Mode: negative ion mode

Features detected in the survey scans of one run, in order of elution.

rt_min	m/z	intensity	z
6.17	515.125	1.4e4	-
6.17	499.154	1.4e4	-
6.17	633.191	1.2e4	-
6.17	195.011	1.2e4	-
6.17	357.080	1.1e4	-
6.17	645.037	1.1e4	-
6.17	801.220	1.1e4	-
6.17	537.127	9.1e3	-
6.17	506.148	8.7e3	-
6.17	203.042	8.6e3	-
6.17	383.106	8.4e3	-
6.17	417.067	8.3e3	-
6.17	647.032	7.3e3	-
6.17	328.947	6.2e3	-
6.17	377.007	5.0e3	-
6.20	400.097	1.5e4	-
6.20	562.150	1.4e4	-
6.20	355.966	9.5e3	-
6.20	382.102	9.4e3	-
6.20	247.032	8.1e3	-
6.23	295.067	7.4e3	-
6.23	255.004	3.9e3	-
6.26	631.174	1.2e4	-
6.26	403.111	2.6e3	-
6.29	179.056	1.2e4	-
6.29	685.126	6.5e3	-
6.29	281.088	6.2e3	-
6.29	865.303	3.8e3	-
6.29	561.080	3.6e3	-
6.29	360.995	3.2e3	-
6.32	875.331	6.7e3	-
6.32	615.062	4.7e3	-
6.32	927.303	2.9e3	-
6.35	322.035	1.4e4	-
6.35	575.080	1.4e4	-
6.35	329.109	8.0e3	-
6.35	220.959	7.6e3	-
6.35	353.073	7.1e3	-
6.35	515.105	6.9e3	-
6.35	531.157	5.7e3	-
6.35	673.057	5.0e3	-
6.35	422.035	4.8e3	-
6.35	563.089	4.0e3	-
6.35	473.033	3.3e3	-
6.35	342.113	2.9e3	-
6.38	717.108	1.5e4	-
6.38	218.962	1.4e4	-
6.38	411.079	1.4e4	-
6.38	1023.249	1.2e4	-
6.38	543.050	1.1e4	-
6.38	839.131	1.1e4	-
6.38	637.082	1.1e4	-
6.38	457.016	1.0e4	-
6.38	537.124	9.8e3	-
6.38	569.136	9.3e3	-
6.38	395.016	9.2e3	-
6.38	1007.273	8.5e3	-
6.38	845.220	8.2e3	-
6.38	737.135	7.5e3	-
6.38	348.103	7.3e3	-
6.38	621.107	7.1e3	-
6.38	799.135	7.1e3	-
6.38	744.127	6.5e3	-
6.38	379.042	5.8e3	-
6.38	599.125	5.4e3	-
6.38	739.091	5.0e3	-
6.38	699.177	5.0e3	-
6.38	572.157	3.9e3	-
6.38	160.957	3.7e3	-
6.38	861.108	3.0e3	-
6.40	629.099	8.7e3	-
6.40	441.042	8.0e3	-
6.40	1145.695	7.7e3	1
6.40	801.091	6.6e3	-
6.40	559.106	6.1e3	-
6.40	747.162	6.1e3	-
6.40	385.099	5.9e3	-
6.40	733.169	5.7e3	-
6.40	554.994	4.7e3	-
6.40	577.078	4.7e3	-
6.40	783.162	3.9e3	-
6.40	406.061	3.9e3	-
6.40	451.049	3.2e3	-
6.43	659.397	9.9e3	-
6.43	303.012	3.8e3	-
6.43	669.072	2.8e3	-
6.57	1105.384	1.3e4	-
6.57	656.124	1.3e4	-
6.57	383.056	6.2e3	-
6.63	997.083	1.5e4	-
6.63	725.163	1.3e4	-
6.63	865.071	1.2e4	-
6.66	306.516	1.5e4	-
6.66	569.173	9.7e3	-
6.66	298.528	8.6e3	-
6.66	751.170	7.9e3	-
6.66	1227.068	7.4e3	-
6.66	903.032	7.1e3	-
6.66	997.446	6.8e3	-
6.66	127.683	6.6e3	-
